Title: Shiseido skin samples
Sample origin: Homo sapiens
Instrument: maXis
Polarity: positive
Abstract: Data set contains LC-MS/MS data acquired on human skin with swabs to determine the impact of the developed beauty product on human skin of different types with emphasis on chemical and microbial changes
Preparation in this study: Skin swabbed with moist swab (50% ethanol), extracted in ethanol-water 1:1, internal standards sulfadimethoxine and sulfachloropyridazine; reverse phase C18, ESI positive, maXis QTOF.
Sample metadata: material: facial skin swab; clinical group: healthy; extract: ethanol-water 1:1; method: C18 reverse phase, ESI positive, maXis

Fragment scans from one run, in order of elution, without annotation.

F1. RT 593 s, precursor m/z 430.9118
Product m/z    I (%)
=============================
90.978         15
158.962        22
159.964        18
226.951        100
229.064        7
242.854        11
250.880        18
257.958        14
281.142        15
294.938        16
294.980        20
362.931        11
429.307        18
429.337        14

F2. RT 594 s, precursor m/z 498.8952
Product m/z    I (%)
=============================
107.966        15
152.080        11
226.948        100
227.959        12
294.937        10
333.138        6
346.949        10
352.796        8
363.072        11
405.438        12
429.297        9
429.887        4
483.359        9
496.977        10

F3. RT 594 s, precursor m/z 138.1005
Product m/z    I (%)
=============================
121.073        7
138.103        100

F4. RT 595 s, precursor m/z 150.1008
Product m/z    I (%)
=============================
82.944         9
150.102        100

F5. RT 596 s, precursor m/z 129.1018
Product m/z    I (%)
=============================
128.086        8
129.102        100
129.221        6

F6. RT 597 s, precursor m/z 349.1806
Product m/z    I (%)
=============================
268.071        25
281.170        15
331.300        17
349.179        100

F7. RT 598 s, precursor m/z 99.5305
Product m/z    I (%)
=============================
79.017         15
88.023         100
89.004         6
91.027         7
97.009         18
97.029         38
98.007         14

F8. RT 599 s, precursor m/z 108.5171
Product m/z    I (%)
=============================
74.934         15
87.006         26
88.025         21
89.958         36
89.976         19
97.006         5
97.965         7
98.014         100
98.957         21
100.012        23
104.036        22

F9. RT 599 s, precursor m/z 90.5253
Product m/z    I (%)
=============================
79.018         53
81.519         7
88.022         100
88.525         6

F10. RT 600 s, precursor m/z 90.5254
Product m/z    I (%)
=============================
79.018         46
88.023         100
90.526         20
